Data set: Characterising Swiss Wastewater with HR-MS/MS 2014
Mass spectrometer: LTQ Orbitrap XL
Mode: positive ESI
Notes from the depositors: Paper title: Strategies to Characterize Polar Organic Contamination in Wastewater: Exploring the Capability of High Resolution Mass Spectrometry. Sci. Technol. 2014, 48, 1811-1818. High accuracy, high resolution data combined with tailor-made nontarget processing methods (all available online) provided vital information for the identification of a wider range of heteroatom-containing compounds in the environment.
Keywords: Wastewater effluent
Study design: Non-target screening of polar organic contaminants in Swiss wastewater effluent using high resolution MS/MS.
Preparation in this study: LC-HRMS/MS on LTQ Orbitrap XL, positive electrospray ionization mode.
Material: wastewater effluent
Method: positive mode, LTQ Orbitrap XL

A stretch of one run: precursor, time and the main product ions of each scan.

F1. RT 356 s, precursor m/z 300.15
210.8330 182; 216.1300 52; 228.1004 58; 240.0059 85; 241.0130 53; 242.0698 79; 244.0912 59; 254.1232 264; 254.9897 58; 255.9651 102; 257.0631 61; 258.0819 42; 264.2041 59; 272.1508 153; 282.0229 999; 283.0414 139

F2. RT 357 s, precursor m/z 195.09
110.9259 63; 125.0247 54; 132.0057 47; 132.8895 129; 134.8893 142; 138.0667 325; 138.9140 41; 148.9448 276; 150.9948 131; 153.0844 81; 159.0017 61; 162.9364 46; 164.8779 52; 166.9723 140; 176.9195 999; 179.9570 118

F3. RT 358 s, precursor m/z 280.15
188.1032 50; 190.9887 54; 215.9854 42; 220.0835 72; 234.0063 213; 234.9009 54; 235.9295 53; 238.0181 48; 247.9392 98; 250.9028 72; 252.0439 96; 260.2208 43; 262.0553 999; 262.9927 132

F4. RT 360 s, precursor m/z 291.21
151.0239 41; 176.9658 51; 233.0530 71; 243.0417 51; 244.9793 82; 247.0403 54; 248.0276 999; 248.9830 59; 260.0723 812; 262.9771 56; 272.9794 360; 274.0266 105

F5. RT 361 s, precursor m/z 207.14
72.8960 306; 116.9321 257; 130.8985 694; 132.9367 98; 134.9259 116; 145.0486 62; 146.8321 132; 148.9673 86; 150.8822 124; 160.9184 365; 163.0200 44; 164.9583 69; 175.0477 127; 178.9005 233; 188.8985 999; 191.8248 100

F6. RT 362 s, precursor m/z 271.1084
209.8919 64; 211.0074 44; 214.0861 69; 224.9488 115; 234.9419 59; 238.9993 49; 239.9508 47; 243.1093 70; 252.9605 999; 253.9274 281

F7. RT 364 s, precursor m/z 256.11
211.9794 418; 220.9785 50; 238.0152 181; 238.9298 999

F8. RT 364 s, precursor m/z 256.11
181.0869 102; 182.0933 999; 184.1091 303; 212.1038 514

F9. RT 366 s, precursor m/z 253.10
188.9543 47; 206.9714 55; 209.9830 556; 217.0219 81; 234.9549 539; 235.9407 999

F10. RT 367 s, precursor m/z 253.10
180.0805 999; 181.0878 51; 182.0964 298; 208.0754 58; 210.0911 647

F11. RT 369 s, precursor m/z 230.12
104.9078 52; 132.8683 999; 158.0359 316; 169.9990 58; 174.0546 86; 184.0172 127; 185.0515 44; 186.1610 74; 187.9764 122; 188.9355 72; 194.0811 66; 198.0182 54; 202.0615 314; 202.9487 261; 211.9989 766; 212.9632 176; 215.0187 123

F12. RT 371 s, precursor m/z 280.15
149.0636 44; 149.9059 45; 212.0061 56; 216.0553 79; 220.0135 100; 233.1100 46; 234.0541 299; 236.0864 46; 237.1482 49; 238.0190 76; 244.0837 99; 245.0664 45; 248.0552 147; 251.9360 172; 261.9416 999; 262.9884 189; 264.8074 68

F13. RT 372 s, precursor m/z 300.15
184.0948 51; 210.8238 93; 212.0214 69; 219.8513 62; 220.9787 45; 225.7933 48; 228.0300 52; 239.7850 121; 241.0282 119; 242.0343 62; 244.0591 47; 254.0076 288; 255.0866 66; 256.0969 167; 257.2645 77; 258.0265 158; 267.9239 87; 272.1425 166; 282.0233 999; 283.1010 100; 283.9614 41; 285.0414 639

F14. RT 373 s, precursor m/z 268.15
142.9604 103; 143.8968 42; 144.8297 42; 204.0115 59; 207.9020 43; 211.9721 309; 221.9980 227; 225.9635 61; 231.9975 54; 232.9545 98; 236.0280 290; 236.8936 90; 237.8769 270; 240.0113 61; 250.0117 999; 250.8946 622

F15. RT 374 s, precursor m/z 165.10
91.9803 74; 92.8913 307; 104.8872 332; 108.9416 93; 118.9744 434; 120.9176 55; 122.1115 98; 122.8886 961; 136.9547 471; 146.9367 999

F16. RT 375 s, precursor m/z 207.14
72.8823 243; 88.9709 94; 116.8887 114; 130.9089 489; 132.8547 160; 134.8947 45; 137.0136 107; 144.9297 75; 147.0048 143; 148.9662 76; 150.9431 229; 160.9155 315; 163.0435 119; 164.9428 90; 171.0305 50; 174.9452 109; 178.9769 204; 188.8881 999; 191.8970 84

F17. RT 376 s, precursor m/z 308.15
216.0892 55; 217.1737 51; 220.0695 69; 222.9848 58; 236.1747 83; 246.1206 67; 247.1376 60; 249.9947 64; 251.9937 94; 260.1241 59; 262.0397 228; 264.0235 131; 265.0214 130; 266.0283 52; 271.9481 93; 276.1380 50; 277.0129 68; 278.8810 81; 279.9331 235; 290.0428 999; 291.0386 152; 293.1114 188

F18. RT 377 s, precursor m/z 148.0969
105.0367 40; 106.9742 999; 107.9530 86; 119.9738 54; 121.9448 54; 132.0128 56; 132.8835 448

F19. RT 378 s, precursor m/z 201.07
92.8657 157; 94.0068 110; 94.9104 45; 101.0175 44; 122.9913 489; 128.9479 94; 131.0005 68; 136.9317 999; 137.9991 76; 140.9030 59; 144.9559 137; 154.9298 125; 155.9279 50; 156.9620 72; 158.9509 293; 172.0625 51; 172.9669 507; 183.0043 594; 183.9625 142; 186.1149 118

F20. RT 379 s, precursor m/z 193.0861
88.8620 239; 106.9440 58; 109.9351 59; 120.9316 54; 132.9032 116; 134.9807 181; 136.8531 58; 137.9038 664; 138.9443 79; 148.9592 352; 151.0705 153; 153.0271 192; 162.9007 91; 164.9163 47; 165.8541 44; 166.9279 401; 174.9285 60; 177.0070 999; 179.9822 109

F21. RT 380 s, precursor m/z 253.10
174.9403 40; 189.0019 79; 192.9577 42; 206.9807 74; 207.9839 126; 209.9011 999; 216.9605 73; 234.9396 515; 235.9054 245

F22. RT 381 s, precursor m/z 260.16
85.9850 56; 97.9032 133; 115.9596 635; 140.9963 43; 155.0010 42; 156.8994 283; 174.8986 42; 182.9467 836; 190.0036 42; 199.9574 70; 200.9496 46; 203.9442 47; 206.9901 47; 213.9468 160; 215.9709 94; 217.9641 254; 224.0217 57; 224.9516 257; 228.0666 97; 231.9544 157; 241.9314 999; 242.9195 844

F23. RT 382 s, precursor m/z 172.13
72.0315 74; 88.9278 156; 90.0042 411; 95.9967 72; 97.9077 101; 104.9542 140; 110.0817 102; 111.9561 155; 113.9278 57; 115.8953 87; 123.9611 299; 124.9683 132; 125.9871 136; 126.8616 79; 128.0263 269; 130.0663 146; 139.8493 629; 144.0822 396; 145.0286 48; 154.0772 999; 155.0309 360; 157.0620 172

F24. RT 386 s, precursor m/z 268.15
97.8891 134; 98.9362 104; 115.9243 321; 116.9685 594; 117.9531 227; 161.9753 92; 162.9622 194; 163.9467 366; 165.0031 103; 187.8833 165; 188.9693 605; 190.0158 999; 211.9022 60; 222.0535 90; 225.0734 87; 225.9915 276; 232.0673 84; 232.8983 145; 235.9751 164; 239.9611 58; 250.0080 911; 250.9714 637

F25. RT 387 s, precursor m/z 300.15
120.9105 999; 178.0982 181; 211.0438 47; 221.0414 284; 239.1304 195; 240.1245 60; 242.0391 143; 253.9558 134; 257.3022 42; 257.9996 56; 265.0572 58; 268.0887 69; 272.0518 110; 282.0111 714; 283.0583 159

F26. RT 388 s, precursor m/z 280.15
218.0892 53; 220.0784 67; 221.2308 41; 234.0610 163; 236.0510 105; 238.0036 94; 244.0279 92; 247.9402 163; 251.0849 115; 252.0366 219; 262.0208 930; 263.1116 999; 264.9673 62

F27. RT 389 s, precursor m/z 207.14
72.8760 281; 88.9521 244; 104.9050 152; 106.9236 55; 119.0040 112; 130.8837 653; 132.8962 693; 134.9364 117; 137.0305 74; 144.8782 253; 147.0456 121; 148.8558 73; 150.9368 999; 160.9066 531; 163.0010 110; 164.9074 305; 171.0381 57; 174.9043 177; 176.9688 485; 178.9408 457; 188.9921 998; 191.9456 402

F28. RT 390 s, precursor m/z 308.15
192.0245 175; 208.1039 265; 220.1643 79; 230.1158 78; 233.1349 95; 246.1452 45; 248.0592 73; 248.9815 53; 251.0311 66; 252.0837 101; 257.9569 67; 262.0724 219; 262.9989 70; 264.0957 51; 266.0792 110; 272.1370 67; 275.8562 250; 280.0459 261; 290.0045 999; 290.9887 334; 293.0008 196

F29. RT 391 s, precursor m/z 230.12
144.9126 96; 146.9086 999; 155.9965 43; 173.9995 85; 183.9497 111; 187.0156 71; 188.0229 240; 194.0119 53; 201.0439 40; 202.0511 308; 202.9985 141; 211.9846 563; 213.0406 194

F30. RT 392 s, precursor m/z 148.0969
78.9198 175; 104.9522 186; 106.8716 999; 107.9673 44; 121.9084 113; 123.0248 198; 131.9949 675; 132.9489 462

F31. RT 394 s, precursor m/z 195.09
88.9701 155; 94.9440 42; 106.8616 41; 110.9230 49; 121.0412 98; 132.9647 216; 135.0401 123; 137.8718 420; 148.8266 287; 151.0555 49; 152.9316 98; 159.0866 46; 162.9807 716; 167.0188 260; 176.9140 999; 178.1134 55; 180.0216 74

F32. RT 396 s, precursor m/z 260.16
97.9061 105; 115.9782 419; 156.9570 194; 182.9451 675; 200.0216 97; 203.9870 41; 214.0934 150; 215.9808 78; 217.9551 299; 224.0300 53; 224.8490 201; 227.9658 56; 232.0286 142; 242.0039 999; 242.9157 866; 244.9981 52

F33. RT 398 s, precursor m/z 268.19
208.0279 51; 208.8729 68; 221.9822 79; 232.9932 132; 236.8868 350; 249.9866 497; 250.9818 999

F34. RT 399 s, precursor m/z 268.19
145.1007 145; 150.8793 112; 167.0175 131; 185.1040 137; 194.9981 122; 205.1225 176; 227.0561 554; 233.1184 244; 237.0412 999; 244.9639 147

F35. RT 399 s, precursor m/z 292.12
209.8731 42; 228.1015 48; 232.1107 100; 236.0341 43; 246.0617 240; 248.0577 61; 256.0321 104; 257.1017 44; 260.0908 107; 264.1642 158; 274.0319 999; 275.0358 178; 277.0530 78

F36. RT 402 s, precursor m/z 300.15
120.9189 141; 138.1157 53; 172.0801 62; 178.1410 91; 210.9296 66; 215.1217 62; 226.0806 55; 226.9753 48; 227.9961 42; 239.0545 72; 240.0800 133; 241.9905 43; 244.2292 65; 254.0588 239; 256.0871 110; 258.0146 188; 265.1364 45; 271.0033 47; 271.9903 271; 282.0407 999; 282.9111 159; 285.0063 212

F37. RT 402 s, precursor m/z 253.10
179.0323 97; 189.0277 54; 196.9669 110; 207.0698 64; 207.9366 58; 209.9817 804; 217.0770 404; 234.9981 999; 235.9376 109

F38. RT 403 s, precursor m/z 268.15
208.8820 43; 232.9546 79; 236.8919 236; 249.9906 317; 250.9958 999

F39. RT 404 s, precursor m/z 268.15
61.9495 131; 73.9728 131; 81.0024 138; 81.0519 137; 111.9367 178; 115.8523 149; 147.9601 143; 168.0570 140; 187.1117 298; 193.0738 143; 207.0636 790; 208.0755 251; 209.0455 208; 215.1062 204; 227.0567 814; 237.0416 999; 250.0741 239

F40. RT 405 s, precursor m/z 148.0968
86.9584 45; 104.9722 280; 106.9304 145; 122.0435 157; 122.8815 323; 131.9036 999; 132.9873 125

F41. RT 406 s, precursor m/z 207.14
72.9404 71; 101.0181 52; 128.9740 999; 130.8673 180; 131.8485 289; 133.0357 56; 136.8577 343; 138.9569 52; 144.9575 44; 146.9478 71; 149.0516 77; 150.9433 101; 161.0649 79; 165.0715 80; 170.9263 177; 174.9307 166; 178.9467 326; 188.9255 528; 191.9404 68

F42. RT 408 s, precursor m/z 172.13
84.8717 95; 85.9549 103; 87.9283 62; 88.9501 57; 108.9741 69; 125.9240 58; 127.9289 70; 129.9474 115; 136.0436 51; 136.8743 55; 144.0067 53; 153.9015 999; 155.0573 222

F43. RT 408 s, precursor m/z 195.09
88.9517 49; 107.0617 44; 118.9587 127; 120.8412 43; 122.9079 47; 133.0278 191; 134.9141 459; 137.0072 66; 137.9095 446; 139.0018 60; 144.9383 108; 148.8814 541; 150.9252 94; 153.0192 112; 163.0499 422; 166.9327 999; 176.8916 653

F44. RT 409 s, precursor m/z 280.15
106.9480 59; 151.8315 51; 179.0818 70; 189.9776 173; 194.9812 82; 208.9654 197; 217.9508 254; 219.9610 162; 222.9212 54; 224.0175 70; 234.0573 88; 234.9272 257; 235.8827 275; 236.9168 110; 237.8425 100; 248.1785 89; 251.0029 53; 252.1317 274; 253.0742 74; 261.9529 999; 262.9259 78; 265.1413 105

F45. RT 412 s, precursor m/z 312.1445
136.0953 44; 199.9856 42; 226.0171 50; 239.9606 41; 241.9896 47; 244.0830 73; 254.0960 128; 255.1015 51; 256.9228 67; 258.1820 51; 268.0997 252; 270.1532 171; 271.0306 87; 271.8651 87; 278.1470 45; 286.1020 146; 295.9677 999; 296.9385 216; 298.9803 75; 299.9483 52

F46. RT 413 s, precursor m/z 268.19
206.9039 179; 232.9474 103; 236.9253 78; 249.9858 999; 250.9677 814

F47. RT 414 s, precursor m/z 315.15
211.0863 58; 213.0888 60; 227.1242 53; 235.1512 44; 239.0051 101; 240.9321 61; 242.9602 522; 249.1462 52; 250.9897 46; 255.1483 203; 269.0094 589; 270.0236 54; 271.1169 128; 272.8735 55; 279.0731 68; 282.9721 195; 284.9065 72; 286.9398 221; 296.9803 999; 297.8761 74; 299.9561 584

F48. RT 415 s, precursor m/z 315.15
55.0790 153; 98.0399 153; 140.9749 155; 147.8833 156; 163.0723 224; 196.1696 999; 239.1760 754; 245.2352 157; 261.7248 171; 297.1141 241; 297.1486 168

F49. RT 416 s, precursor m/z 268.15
206.9686 137; 222.0284 44; 231.9106 40; 233.0779 120; 236.9256 45; 240.0814 42; 249.9394 999; 250.9698 654

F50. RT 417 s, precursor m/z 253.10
166.9520 204; 178.9104 45; 188.9652 81; 192.9314 56; 196.9542 69; 206.9318 133; 207.8188 42; 209.9092 514; 216.9814 184; 220.9313 49; 224.9519 92; 235.0137 999; 235.8631 280

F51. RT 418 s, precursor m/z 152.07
103.9129 299; 109.8903 500; 124.1146 227; 133.8936 999; 134.9217 267

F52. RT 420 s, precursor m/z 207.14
72.9214 45; 101.0107 50; 128.9710 999; 130.9058 108; 131.9014 286; 132.9826 43; 136.8620 316; 144.9684 43; 146.9444 57; 149.0014 55; 151.0037 59; 161.0798 84; 165.0459 57; 171.0272 143; 174.8745 151; 178.9330 331; 188.9347 310; 192.0325 49

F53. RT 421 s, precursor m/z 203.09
137.0083 44; 142.9450 41; 145.0227 84; 146.9911 128; 156.9289 999; 159.0327 124; 160.9345 206; 174.9797 278; 184.9739 618

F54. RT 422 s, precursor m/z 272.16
87.9247 154; 158.1454 54; 166.9337 999; 172.0650 99; 183.0066 352; 212.0432 63; 214.0435 44; 216.0257 42; 225.9299 184; 229.9886 68; 239.9828 50; 244.0353 142; 253.9539 555; 255.0980 81

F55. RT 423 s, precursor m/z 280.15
209.9726 41; 216.0026 56; 219.9593 72; 223.9618 46; 233.9986 139; 235.0096 55; 236.0211 67; 243.9505 56; 247.9640 96; 251.9474 140; 261.9378 999; 262.9355 132; 265.0924 52

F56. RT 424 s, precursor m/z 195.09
88.9045 52; 112.9745 41; 124.9560 53; 132.9676 61; 135.0339 56; 137.8735 369; 138.8817 48; 148.8389 287; 151.1472 65; 153.0140 111; 162.9118 112; 164.8415 47; 166.9160 194; 176.9603 999; 178.0023 51

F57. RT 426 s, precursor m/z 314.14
244.0808 999; 253.9530 57; 267.9694 143; 270.0949 55; 272.0454 63; 278.9269 55; 286.0322 55; 296.0291 453; 297.0216 194

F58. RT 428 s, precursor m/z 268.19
204.0473 56; 212.0252 45; 222.0031 95; 225.9701 56; 232.0878 72; 232.9646 308; 235.9908 59; 239.8881 79; 250.0497 796; 250.9665 999

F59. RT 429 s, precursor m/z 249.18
160.9984 80; 164.8631 250; 174.8743 70; 184.9037 55; 187.0119 55; 188.9453 99; 192.9848 76; 203.0499 250; 205.0083 86; 206.9816 145; 220.9442 89; 230.9649 999; 233.9390 47

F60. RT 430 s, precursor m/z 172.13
85.9150 90; 87.9563 61; 88.9459 201; 89.9047 249; 113.8933 51; 119.0015 45; 126.0315 145; 126.9304 54; 127.9292 251; 130.0324 112; 143.9229 273; 153.9899 999; 154.9446 834; 156.9891 96
